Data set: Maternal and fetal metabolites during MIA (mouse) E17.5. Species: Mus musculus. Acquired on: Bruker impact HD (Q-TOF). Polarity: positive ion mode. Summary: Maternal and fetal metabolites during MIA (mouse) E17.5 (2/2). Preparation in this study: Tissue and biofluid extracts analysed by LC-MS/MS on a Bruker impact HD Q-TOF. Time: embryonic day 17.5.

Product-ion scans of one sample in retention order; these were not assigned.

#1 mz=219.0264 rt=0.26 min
m/z  int
82.946  14
149.993  7
201.159  4
203.053  6
219.024  100

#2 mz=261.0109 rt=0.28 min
m/z  int
80.947  100
82.944  20
104.990  3
118.087  3
164.933  7
177.864  4
201.969  3
203.051  23
218.870  3
221.063  3
224.883  4
225.034  3
259.116  3

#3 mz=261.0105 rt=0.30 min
m/z  int
80.947  100
82.947  12
127.047  9
128.049  5
153.005  4
184.165  5
186.092  5
203.051  7
203.236  3
218.979  5
221.058  7
224.972  3
250.073  5
261.013  4

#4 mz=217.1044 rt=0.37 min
m/z  int
84.960  12
85.019  6
90.058  6
102.971  4
128.986  4
130.966  3
159.064  8
171.984  6
174.990  11
193.001  24
211.014  5
217.107  100

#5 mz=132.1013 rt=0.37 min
m/z  int
86.095  100
132.102  87

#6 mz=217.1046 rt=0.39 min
m/z  int
84.960  13
85.030  21
128.963  6
128.986  6
133.925  5
159.054  6
160.042  8
162.003  5
174.970  6
174.998  6
177.004  8
193.001  52
198.945  8
211.014  16
217.103  100

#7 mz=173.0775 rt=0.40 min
m/z  int
84.957  25
100.991  6
115.037  8
123.009  10
125.040  3
131.949  9
143.994  8
146.029  19
162.004  8
164.029  7
173.077  100

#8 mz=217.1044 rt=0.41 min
m/z  int
85.020  4
85.030  7
100.992  6
118.999  2
120.982  5
133.929  5
143.998  6
165.011  8
168.942  3
174.987  5
175.978  7
183.014  3
190.959  4
192.975  4
193.002  23
201.117  6
211.018  4
217.103  100

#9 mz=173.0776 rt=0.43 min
m/z  int
84.959  28
102.968  5
109.097  5
143.996  14
154.971  7
173.078  100

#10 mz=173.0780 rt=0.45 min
m/z  int
84.959  21
94.061  5
95.014  5
125.984  12
128.986  3
131.933  5
142.979  4
143.983  8
149.940  5
150.011  5
154.942  5
154.999  4
156.999  5
162.005  5
163.007  5
173.078  100

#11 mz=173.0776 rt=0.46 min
m/z  int
84.960  9
95.083  8
102.013  10
121.014  9
129.023  9
130.047  5
131.930  7
143.995  11
144.987  5
148.963  6
149.941  10
151.938  7
156.976  6
162.000  7
163.014  6
167.947  9
170.082  6
173.077  100

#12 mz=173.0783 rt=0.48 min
m/z  int
84.959  13
102.968  6
120.978  4
131.929  14
134.025  5
139.006  4
143.974  4
143.997  2
148.973  3
149.940  9
150.014  4
155.109  4
162.007  5
166.983  3
167.017  4
173.077  100

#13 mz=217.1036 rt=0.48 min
m/z  int
84.961  6
85.027  3
112.029  6
135.930  5
143.997  11
148.950  3
159.029  3
162.008  6
174.953  4
190.965  4
192.997  5
193.961  2
194.007  2
201.142  3
208.939  4
211.006  3
217.104  100

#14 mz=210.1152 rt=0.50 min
m/z  int
84.959  7
86.096  26
132.102  100
150.064  6
178.958  13
181.030  9
190.932  8
191.937  7
194.116  7
195.122  6
198.997  6
199.041  4
199.934  5

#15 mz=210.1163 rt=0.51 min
m/z  int
79.012  7
86.095  14
87.044  6
89.056  9
105.033  5
123.938  5
132.035  9
132.102  100
133.106  13
149.040  5
150.080  4
162.968  5
164.010  5
180.982  8
186.965  6

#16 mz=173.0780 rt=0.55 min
m/z  int
80.947  7
84.959  6
100.987  12
102.966  15
108.955  8
111.959  5
125.004  7
125.985  7
126.987  5
131.936  9
132.959  12
143.993  6
148.977  9
154.946  5
155.975  7
162.010  9
167.952  6
173.078  100

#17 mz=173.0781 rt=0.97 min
m/z  int
84.959  13
102.969  3
125.983  4
130.963  4
133.979  6
139.018  5
142.985  4
143.992  11
144.964  5
150.020  10
156.964  7
162.009  24
173.079  100

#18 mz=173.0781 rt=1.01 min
m/z  int
84.932  4
84.958  17
125.984  7
128.014  2
131.931  3
140.954  5
143.996  15
144.977  4
145.002  3
150.010  3
155.102  3
162.007  8
163.987  5
168.007  4
173.077  100

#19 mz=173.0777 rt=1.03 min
m/z  int
84.958  9
120.981  13
125.986  7
130.970  11
133.925  13
143.997  9
149.934  13
154.970  12
155.972  8
161.037  14
162.009  27
173.079  100

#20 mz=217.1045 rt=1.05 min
m/z  int
88.950  3
125.989  6
133.034  8
143.997  7
149.010  4
167.022  4
171.928  5
193.003  11
211.010  7
217.105  100

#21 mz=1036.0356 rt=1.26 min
m/z  int
115.034  26
116.040  11
308.922  10
442.701  11
451.487  12
453.956  14
526.503  100
528.500  13
532.004  14
614.438  14
711.696  10
762.235  11
797.647  15
909.125  10
922.012  23
923.029  9
942.680  10
943.986  89

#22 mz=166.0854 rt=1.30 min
m/z  int
84.959  23
118.941  3
119.975  5
120.079  100
121.084  4
121.899  3
131.051  9
136.941  5
138.991  4
143.993  6
149.059  4
154.969  4
162.010  8
166.086  88

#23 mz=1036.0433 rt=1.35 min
m/z  int
115.037  42
366.010  11
389.022  7
451.995  9
526.493  28
531.513  10
551.264  9
572.491  13
573.554  9
760.225  9
776.844  7
789.975  12
891.826  7
891.862  8
922.006  11
943.986  100
945.003  43
946.001  11

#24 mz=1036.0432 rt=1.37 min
m/z  int
115.036  25
116.039  13
166.027  6
174.980  9
361.901  5
472.567  5
473.855  7
526.510  31
527.005  12
573.035  5
729.275  6
740.629  6
894.723  6
921.999  10
923.017  6
943.806  8
943.991  100
945.003  19

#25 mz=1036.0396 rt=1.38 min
m/z  int
115.035  34
190.036  10
446.891  12
526.509  74
527.024  11
527.493  10
532.496  9
541.004  9
565.973  10
572.523  8
573.033  11
578.550  9
775.821  10
915.872  9
922.009  10
943.989  100
944.988  36
946.229  10

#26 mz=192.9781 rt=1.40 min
m/z  int
89.061  9
116.962  12
148.982  6
161.961  16
164.948  13
164.981  46
168.945  15
170.971  20
182.955  12
192.978  100

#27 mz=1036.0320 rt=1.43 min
m/z  int
115.036  17
380.933  8
526.496  16
526.546  9
545.915  8
572.530  12
574.463  7
577.502  9
579.563  9
629.719  9
658.830  8
701.913  11
757.710  8
923.001  8
932.537  9
943.990  100
944.994  33
1029.414  9

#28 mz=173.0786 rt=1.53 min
m/z  int
84.960  2
113.941  3
125.982  11
128.020  5
131.926  2
132.004  3
133.979  5
136.938  3
150.012  12
156.948  3
156.974  5
162.011  10
167.014  4
167.969  4
173.079  100

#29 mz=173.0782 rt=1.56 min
m/z  int
84.961  7
90.947  5
108.992  9
123.010  3
148.983  6
149.938  5
150.014  15
155.101  5
155.978  4
173.079  100

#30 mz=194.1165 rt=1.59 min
m/z  int
89.058  7
97.988  3
115.032  5
116.959  2
116.984  4
135.043  30
137.079  2
149.006  5
151.101  4
164.982  9
176.999  4
194.114  100

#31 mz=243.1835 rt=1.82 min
m/z  int
102.094  4
123.116  8
141.090  5
149.015  4
162.069  5
170.958  3
173.120  4
184.170  8
189.004  6
192.955  4
193.136  13
202.009  3
202.092  5
202.108  8
223.135  9
243.182  100

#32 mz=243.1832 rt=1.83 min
m/z  int
84.081  10
84.962  7
102.091  16
103.095  5
134.940  4
145.046  19
149.009  6
156.064  7
170.113  8
177.014  6
193.137  21
202.107  23
211.941  7
239.070  6
243.181  100

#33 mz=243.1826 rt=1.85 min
m/z  int
85.064  5
97.974  4
102.091  30
123.117  15
128.106  9
149.010  5
169.026  4
184.168  6
189.005  5
193.136  5
202.105  3
203.031  2
204.114  4
221.980  3
224.950  5
229.930  6
230.121  5
243.182  100

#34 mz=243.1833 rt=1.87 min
m/z  int
81.070  6
84.958  4
95.084  3
102.090  21
103.092  5
103.110  4
103.850  4
124.124  5
165.007  3
167.020  4
172.073  5
175.034  4
183.008  3
184.948  3
207.034  7
209.014  4
210.108  4
243.184  100

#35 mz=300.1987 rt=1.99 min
m/z  int
85.064  7
123.116  11
143.092  22
145.046  6
157.133  6
159.062  8
176.090  4
193.136  31
202.107  28
203.106  11
214.044  5
216.123  37
235.107  6
250.155  24
274.131  5
274.902  4
277.961  4
300.200  100

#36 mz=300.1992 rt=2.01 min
m/z  int
81.070  4
99.041  4
102.091  7
124.120  10
134.043  6
143.093  14
193.139  20
210.087  4
216.123  23
217.127  4
231.014  4
240.102  4
242.084  4
248.765  5
250.155  9
254.051  3
263.161  4
300.199  100

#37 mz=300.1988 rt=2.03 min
m/z  int
81.073  3
102.091  14
103.097  4
123.116  6
128.105  3
133.037  3
145.049  6
159.065  2
176.094  3
192.848  3
193.138  37
202.107  14
216.124  14
234.180  3
257.977  4
275.926  2
285.966  3
300.200  100

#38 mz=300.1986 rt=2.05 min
m/z  int
85.064  2
99.043  2
102.092  8
123.118  8
133.050  2
143.092  3
145.048  3
192.186  2
193.109  4
193.138  34
202.113  4
203.960  4
217.120  3
234.170  3
242.138  2
283.177  2
298.191  3
300.199  100

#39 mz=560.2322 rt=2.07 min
m/z  int
101.069  12
129.105  20
136.068  11
171.075  15
189.094  15
217.085  13
226.116  13
276.883  16
438.134  20
484.186  12
499.503  12
504.931  16
519.014  16
528.463  16
528.770  14
550.242  19
556.227  12
560.235  100

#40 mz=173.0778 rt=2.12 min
m/z  int
99.002  4
104.008  4
113.025  6
122.018  3
130.063  3
131.927  5
132.102  9
137.097  3
150.009  16
155.968  3
156.134  5
173.078  100

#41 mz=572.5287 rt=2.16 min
m/z  int
131.002  12
139.006  12
201.123  8
212.092  9
247.928  10
288.106  9
297.981  11
433.456  11
453.952  13
491.111  10
500.079  9
526.507  100
527.011  15
527.053  8
565.154  10
566.965  10
569.311  43
570.320  23

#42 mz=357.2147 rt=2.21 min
m/z  int
85.065  4
103.099  5
123.115  15
143.045  4
143.093  18
151.070  4
160.898  5
202.105  17
216.121  12
241.050  5
242.133  7
250.115  6
250.154  49
251.161  6
263.158  4
291.156  7
291.680  4
357.218  100

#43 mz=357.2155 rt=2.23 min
m/z  int
115.043  6
115.112  4
123.117  4
143.094  6
159.067  6
188.098  4
197.144  5
202.103  8
216.121  20
233.039  4
250.156  54
314.118  4
317.682  4
321.127  4
349.382  4
354.651  6
355.250  6
357.214  100

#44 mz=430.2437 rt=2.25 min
m/z  int
84.080  1
101.022  2
115.040  6
121.055  1
123.115  6
159.063  5
176.093  2
201.023  1
216.122  26
217.129  2
218.124  1
241.934  2
242.136  1
280.801  1
298.195  2
324.040  1
412.845  1
430.243  100

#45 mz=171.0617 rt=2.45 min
m/z  int
98.096  10
116.992  5
125.004  12
130.063  7
148.019  27
167.950  11
171.062  100

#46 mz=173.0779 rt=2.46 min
m/z  int
80.945  4
84.082  5
84.960  4
94.069  6
98.053  3
104.074  4
105.891  2
130.086  9
132.002  11
142.087  3
149.937  4
150.016  26
171.034  3
171.059  3
173.077  100

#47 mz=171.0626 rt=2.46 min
m/z  int
97.009  5
106.992  6
111.079  6
131.002  7
139.005  7
148.012  12
162.009  8
167.954  5
171.061  100

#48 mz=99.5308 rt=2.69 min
m/z  int
87.005  100
88.018  26
90.965  42
96.010  21

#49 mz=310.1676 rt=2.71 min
m/z  int
112.921  9
120.006  8
131.003  8
138.020  81
140.032  8
148.936  8
194.995  10
198.044  65
199.046  8
205.010  11
248.146  10
248.871  9
250.023  10
252.959  9
266.009  10
272.169  11
274.090  8
310.167  100

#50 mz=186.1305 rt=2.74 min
m/z  int
86.048  11
89.040  10
115.059  9
121.121  10
127.087  7
134.014  8
145.104  44
160.965  9
162.913  7
162.963  8
162.994  8
163.113  100
163.937  12
164.030  15
164.116  7
181.126  53
183.123  8
186.128  40

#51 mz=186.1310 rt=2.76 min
m/z  int
75.023  10
84.042  7
97.987  7
99.059  5
110.971  8
118.999  8
127.091  5
140.034  6
142.958  6
143.996  5
144.086  6
145.103  40
162.006  7
163.115  100
164.120  9
164.985  15
181.124  34
186.132  63

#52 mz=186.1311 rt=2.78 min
m/z  int
75.028  13
77.004  10
84.961  8
95.017  10
127.094  16
128.090  7
136.951  14
142.082  10
145.108  54
145.932  8
163.088  12
163.114  100
164.116  22
167.020  9
181.018  14
181.124  58
182.125  8
186.129  56

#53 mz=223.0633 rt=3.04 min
m/z  int
135.040  20
159.944  25
159.971  17
160.930  15
178.126  24
180.937  22
182.949  31
193.100  22
195.123  24
199.954  16
199.999  15
200.974  52
205.123  30
207.037  52
209.009  19
209.029  17
221.126  18
223.063  100

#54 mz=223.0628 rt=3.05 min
m/z  int
101.005  10
106.062  6
115.035  10
152.945  10
157.027  9
157.968  10
158.001  7
159.974  8
163.035  20
182.953  6
199.997  8
200.973  17
207.032  9
211.982  10
223.066  100

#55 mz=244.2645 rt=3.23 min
m/z  int
80.943  6
109.069  5
115.035  4
126.033  7
131.004  7
159.971  4
166.974  5
184.906  4
184.996  8
199.114  5
209.017  14
211.084  6
215.017  5
222.089  8
226.177  5
238.038  5
244.266  100

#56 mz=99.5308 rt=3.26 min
m/z  int
79.020  36
87.003  32
88.005  27
88.024  32
90.946  21
94.117  30
96.010  100

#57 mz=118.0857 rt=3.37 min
m/z  int
89.011  16
118.087  100

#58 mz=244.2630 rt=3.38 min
m/z  int
118.998  5
128.066  11
131.004  11
145.961  8
149.011  26
159.015  11
180.985  9
182.948  13
188.113  14
222.004  6
223.099  13
238.187  9
244.266  100

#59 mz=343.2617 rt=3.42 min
m/z  int
83.081  13
107.081  12
130.999  12
147.116  12
149.018  12
149.136  18
155.090  10
187.148  16
191.181  14
192.933  12
221.154  10
240.239  10
247.090  12
269.154  10
291.944  15
303.025  11
324.259  12
343.264  100

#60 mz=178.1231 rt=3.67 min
m/z  int
116.003  6
119.047  7
131.001  7
132.874  8
134.963  11
149.013  7
150.016  11
160.997  15
167.025  13
169.023  5
178.125  100

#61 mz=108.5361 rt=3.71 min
m/z  int
77.986  76
96.008  97
99.013  100

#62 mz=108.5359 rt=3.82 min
m/z  int
90.902  74
96.006  100

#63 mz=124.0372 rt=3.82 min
m/z  int
79.017  26
80.049  16
88.020  48
88.084  45
100.033  39
124.039  100

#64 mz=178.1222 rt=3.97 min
m/z  int
97.989  5
101.003  11
119.049  15
131.002  10
148.081  7
149.015  8
149.982  4
152.973  8
155.030  8
158.910  6
161.175  5
167.021  4
178.121  100

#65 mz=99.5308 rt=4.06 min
m/z  int
87.003  100
88.003  11
88.022  15
96.010  54
97.029  10

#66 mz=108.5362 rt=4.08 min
m/z  int
86.008  74
88.025  100
95.033  90
98.014  90

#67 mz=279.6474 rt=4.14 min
m/z  int
95.069  49
105.111  42
135.921  43
148.031  43
154.942  100
158.038  42
167.042  43
179.982  67
184.080  76
194.069  45
200.032  49
218.049  46
224.101  79
226.013  66
236.066  43
246.028  51
250.103  43
254.996  43

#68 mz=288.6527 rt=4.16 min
m/z  int
81.070  15
118.977  18
159.937  25
172.990  24
180.957  17
184.072  100
204.878  17
214.937  38
227.196  48
237.987  27
240.099  17
241.108  19
246.121  21
246.987  22
256.001  39
257.012  22
266.057  15
287.132  16

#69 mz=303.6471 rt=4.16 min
m/z  int
104.105  100
109.101  22
112.990  29
125.001  42
133.099  30
162.942  34
172.039  30
177.055  22
184.072  68
198.966  50
216.980  31
223.026  26
240.101  35
243.029  28
245.106  26
268.952  30
274.107  35
300.214  25

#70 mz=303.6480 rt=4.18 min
m/z  int
91.052  41
119.081  71
125.002  47
149.015  60
162.945  47
184.076  91
190.965  53
206.971  41
212.232  72
213.236  60
216.990  43
240.100  53
247.090  43
263.092  52
267.097  40
280.149  100
281.329  74
284.987  50

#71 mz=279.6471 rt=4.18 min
m/z  int
80.943  51
86.094  55
130.991  55
140.915  59
149.005  57
149.021  45
172.952  45
175.037  43
184.041  61
184.075  86
195.936  61
221.155  57
231.935  49
240.091  82
241.099  39
270.811  100
271.127  53
271.159  67

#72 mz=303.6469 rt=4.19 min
m/z  int
104.103  97
105.112  97
112.996  97
124.994  59
140.010  52
144.003  79
159.038  97
166.013  72
167.045  79
172.952  69
184.064  65
210.079  83
216.989  97
239.126  76
243.902  79
260.949  79
262.887  100
284.994  79

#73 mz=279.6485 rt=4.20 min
m/z  int
104.110  52
112.997  52
116.002  45
118.918  39
120.062  42
135.113  39
136.928  100
156.138  37
167.022  47
180.954  58
184.071  87
206.090  52
207.056  40
246.979  32
254.068  37
261.050  37
261.177  44
265.965  37

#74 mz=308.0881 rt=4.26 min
m/z  int
139.029  50
149.003  33
158.037  42
167.043  44
171.017  47
185.077  39
186.077  39
239.102  38
247.939  33
263.984  47
267.965  46
268.147  40
277.156  100
285.070  100
285.837  38
286.160  90
291.243  42
303.080  88
